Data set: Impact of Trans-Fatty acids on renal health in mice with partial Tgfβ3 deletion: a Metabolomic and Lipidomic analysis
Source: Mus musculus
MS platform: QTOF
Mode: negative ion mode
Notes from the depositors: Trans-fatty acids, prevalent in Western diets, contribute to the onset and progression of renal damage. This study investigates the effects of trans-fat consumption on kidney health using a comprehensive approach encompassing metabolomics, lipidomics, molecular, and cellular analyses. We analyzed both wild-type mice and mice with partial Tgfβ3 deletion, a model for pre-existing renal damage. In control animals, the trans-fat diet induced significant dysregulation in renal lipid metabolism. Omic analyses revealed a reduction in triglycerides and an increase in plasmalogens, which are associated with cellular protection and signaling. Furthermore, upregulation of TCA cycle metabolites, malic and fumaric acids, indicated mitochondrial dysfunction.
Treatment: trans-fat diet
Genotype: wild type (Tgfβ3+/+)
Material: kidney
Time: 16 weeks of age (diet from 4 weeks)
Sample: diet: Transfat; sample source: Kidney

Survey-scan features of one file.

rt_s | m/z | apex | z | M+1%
1251 | 146.960 | 1.8e3 | - | -
1251 | 754.692 | 8.7e2 | - | -
1252 | 160.976 | 1.9e3 | - | -
1252 | 1184.194 | 9.0e2 | - | -
1254 | 1188.165 | 1.3e3 | - | -
1254 | 610.973 | 1.1e3 | - | -
1254 | 225.001 | 1.0e3 | - | -
1255 | 722.667 | 1.6e3 | 1 | 51
1257 | 339.988 | 9.5e2 | - | -
1260 | 196.921 | 1.2e3 | - | -
1260 | 180.915 | 1.1e3 | - | -
1261 | 104.996 | 8.8e2 | - | -
1262 | 265.971 | 1.1e3 | - | -
1262 | 1201.186 | 1.0e3 | - | -
1266 | 180.909 | 1.3e3 | - | -
1266 | 95.953 | 1.0e3 | - | -
1267 | 165.979 | 9.3e2 | - | -
1267 | 165.938 | 8.9e2 | - | -
1268 | 114.949 | 1.1e3 | - | -
1269 | 412.980 | 8.8e2 | - | -
1270 | 826.955 | 8.8e2 | - | -
1272 | 86.954 | 1.0e3 | - | -
1272 | 201.941 | 9.8e2 | - | -
1272 | 134.960 | 9.0e2 | - | -
1273 | 322.888 | 9.0e2 | - | -
1275 | 596.006 | 1.2e3 | - | -
1275 | 118.980 | 1.0e3 | - | -
1275 | 1262.185 | 9.2e2 | - | -
1276 | 180.915 | 1.2e3 | - | -
1276 | 235.999 | 9.5e2 | - | -
1277 | 219.968 | 1.3e3 | - | -
1277 | 596.976 | 1.0e3 | - | -
1277 | 250.145 | 9.9e2 | - | -
1277 | 209.927 | 9.2e2 | - | -
1278 | 1248.185 | 9.7e2 | 1 | 96
1279 | 163.925 | 1.1e3 | - | -
1279 | 129.880 | 1.0e3 | - | -
1279 | 202.943 | 1.0e3 | - | -
1279 | 313.078 | 9.1e2 | - | -
1280 | 295.989 | 9.4e2 | - | -
1280 | 582.972 | 8.7e2 | - | -
1281 | 269.131 | 9.6e2 | - | -
1283 | 365.889 | 1.1e3 | - | -
1284 | 146.960 | 1.7e3 | - | -
1284 | 310.963 | 1.1e3 | - | -
1284 | 538.967 | 1.0e3 | - | -
1284 | 842.950 | 8.9e2 | - | -
1287 | 768.708 | 1.5e3 | - | -
1287 | 330.897 | 9.2e2 | - | -
1288 | 173.871 | 1.3e3 | - | -
1288 | 145.896 | 1.1e3 | - | -
1288 | 306.917 | 9.7e2 | - | -
1289 | 180.901 | 1.4e3 | - | -
1290 | 1272.208 | 1.0e3 | - | -
1290 | 248.905 | 9.1e2 | - | -
1291 | 596.978 | 1.0e3 | - | -
1292 | 151.897 | 1.2e3 | - | -
1293 | 388.875 | 8.8e2 | - | -
1295 | 117.935 | 9.0e2 | - | -
1297 | 412.979 | 1.0e3 | - | -
1298 | 135.903 | 1.9e3 | - | -
1298 | 147.964 | 1.3e3 | - | -
1298 | 644.850 | 9.7e2 | - | -
1298 | 152.902 | 9.1e2 | - | -
1299 | 308.978 | 9.7e2 | - | -
1300 | 806.979 | 1.0e3 | - | -
1301 | 180.900 | 1.3e3 | - | -
1301 | 104.958 | 9.9e2 | - | -
1301 | 398.884 | 9.3e2 | - | -
1301 | 754.076 | 9.1e2 | - | -
1302 | 146.960 | 2.1e3 | - | -
1302 | 1274.206 | 9.5e2 | - | -
1307 | 596.980 | 1.1e3 | - | -
1309 | 116.986 | 1.4e3 | - | -
1309 | 135.912 | 1.2e3 | - | -
1310 | 752.962 | 9.3e2 | - | -
1310 | 89.025 | 9.3e2 | - | -
1312 | 324.884 | 9.7e2 | - | -
1312 | 129.880 | 9.0e2 | - | -
1313 | 180.914 | 1.3e3 | - | -
1313 | 94.920 | 8.7e2 | - | -
1315 | 116.997 | 1.6e3 | - | -
1315 | 180.900 | 1.5e3 | - | -
1315 | 258.916 | 1.3e3 | - | -
1315 | 538.968 | 1.1e3 | - | -
1315 | 1054.955 | 1.0e3 | - | -
1316 | 118.980 | 9.1e2 | - | -
1318 | 231.931 | 1.3e3 | - | -
1319 | 202.942 | 1.1e3 | - | -
1319 | 260.997 | 9.4e2 | - | -
1320 | 294.987 | 1.6e3 | - | -
1320 | 136.863 | 8.9e2 | - | -
1321 | 1273.208 | 1.1e3 | - | -
1321 | 398.887 | 9.1e2 | - | -
1321 | 306.860 | 8.8e2 | - | -
1323 | 219.968 | 8.9e2 | - | -
1323 | 157.931 | 8.8e2 | - | -
1324 | 362.979 | 9.2e2 | - | -
1324 | 328.903 | 9.2e2 | - | -
1325 | 265.970 | 9.4e2 | - | -
1329 | 135.911 | 1.6e3 | - | -
1329 | 180.908 | 1.3e3 | - | -
1329 | 178.977 | 1.3e3 | - | -
1330 | 235.998 | 1.2e3 | - | -
1331 | 139.005 | 8.8e2 | - | -
1331 | 760.962 | 8.7e2 | - | -
1332 | 856.951 | 8.7e2 | - | -
1334 | 146.960 | 1.8e3 | - | -
1334 | 178.992 | 1.1e3 | - | -
1334 | 176.909 | 9.7e2 | - | -
1334 | 303.913 | 9.6e2 | - | -
1334 | 86.985 | 9.5e2 | - | -
1334 | 362.983 | 9.3e2 | - | -
1335 | 204.957 | 9.7e2 | - | -
1335 | 324.884 | 8.9e2 | - | -
1336 | 217.953 | 9.9e2 | - | -
1336 | 131.969 | 9.0e2 | - | -
1336 | 256.935 | 8.8e2 | - | -
1337 | 180.900 | 1.5e3 | - | -
1338 | 360.989 | 9.1e2 | - | -
1339 | 135.902 | 1.8e3 | - | -
1339 | 95.952 | 1.1e3 | - | -
1339 | 362.976 | 1.1e3 | - | -
1340 | 258.981 | 2.0e3 | - | -
1340 | 306.915 | 1.1e3 | - | -
1341 | 374.955 | 8.7e2 | - | -
1342 | 188.948 | 1.2e3 | - | -
1342 | 178.953 | 9.0e2 | - | -
1343 | 260.996 | 1.3e3 | - | -
1343 | 187.942 | 1.2e3 | - | -
1343 | 289.937 | 1.1e3 | - | -
1344 | 135.912 | 1.6e3 | - | -
1344 | 94.981 | 1.1e3 | - | -
1345 | 796.740 | 1.2e3 | - | -
1346 | 590.970 | 1.3e3 | - | -
1346 | 322.888 | 1.1e3 | - | -
1347 | 224.997 | 1.2e3 | - | -
1347 | 410.987 | 9.6e2 | - | -
1347 | 490.976 | 8.8e2 | - | -
1349 | 294.991 | 2.6e3 | - | -
1349 | 174.998 | 1.7e3 | - | -
1349 | 128.933 | 1.2e3 | - | -
1349 | 178.993 | 1.0e3 | - | -
1349 | 146.987 | 8.7e2 | - | -
1350 | 94.995 | 2.8e3 | - | -
1350 | 68.996 | 1.6e3 | - | -
1350 | 460.985 | 1.3e3 | - | -
1351 | 146.960 | 2.0e3 | - | -
1351 | 202.943 | 1.2e3 | - | -
1351 | 646.971 | 1.2e3 | - | -
1351 | 806.973 | 9.9e2 | - | -
1351 | 229.916 | 9.8e2 | - | -
1351 | 128.997 | 9.3e2 | - | -
1352 | 254.935 | 1.3e3 | - | -
1352 | 374.982 | 1.3e3 | - | -
1352 | 204.956 | 1.0e3 | - | -
1352 | 179.903 | 9.2e2 | - | -
1353 | 540.973 | 1.2e3 | - | -
1353 | 151.898 | 1.1e3 | - | -
1353 | 310.993 | 1.1e3 | - | -
1353 | 1065.991 | 1.0e3 | - | -
1353 | 178.977 | 9.2e2 | - | -
1355 | 526.976 | 1.3e3 | - | -
1355 | 538.970 | 1.1e3 | - | -
1355 | 99.945 | 1.1e3 | - | -
1356 | 114.949 | 9.6e2 | - | -
1356 | 398.884 | 8.8e2 | - | -
1357 | 154.993 | 2.1e3 | - | -
1357 | 596.976 | 1.2e3 | - | -
1357 | 546.979 | 1.1e3 | - | -
1357 | 136.863 | 8.8e2 | - | -
1358 | 170.988 | 2.2e3 | - | -
1358 | 293.987 | 1.6e3 | - | -
1358 | 134.987 | 1.1e3 | - | -
1358 | 362.976 | 1.0e3 | - | -
1358 | 180.915 | 9.4e2 | - | -
1358 | 306.860 | 9.0e2 | - | -
1358 | 488.980 | 9.0e2 | - | -
1358 | 165.938 | 9.0e2 | - | -
1359 | 104.996 | 1.6e3 | - | -
1359 | 95.953 | 9.4e2 | - | -
1359 | 290.986 | 8.8e2 | - | -
1360 | 510.981 | 1.6e3 | - | -
1360 | 270.980 | 1.2e3 | - | -
1360 | 340.984 | 1.2e3 | - | -
1361 | 344.979 | 3.0e3 | - | -
1361 | 890.950 | 2.1e3 | - | -
1361 | 186.981 | 2.0e3 | - | -
1361 | 640.967 | 1.7e3 | - | -
1361 | 204.941 | 1.5e3 | - | -
1361 | 490.974 | 8.9e2 | - | -
1362 | 840.954 | 2.1e3 | - | -
1362 | 181.993 | 1.8e3 | - | -
1362 | 94.920 | 1.1e3 | - | -
1363 | 304.983 | 1.9e3 | - | -
1363 | 746.964 | 1.5e3 | - | -
1363 | 495.973 | 1.5e3 | - | -
1363 | 324.991 | 1.2e3 | - | -
1363 | 118.980 | 1.1e3 | - | -
1363 | 151.898 | 9.8e2 | - | -
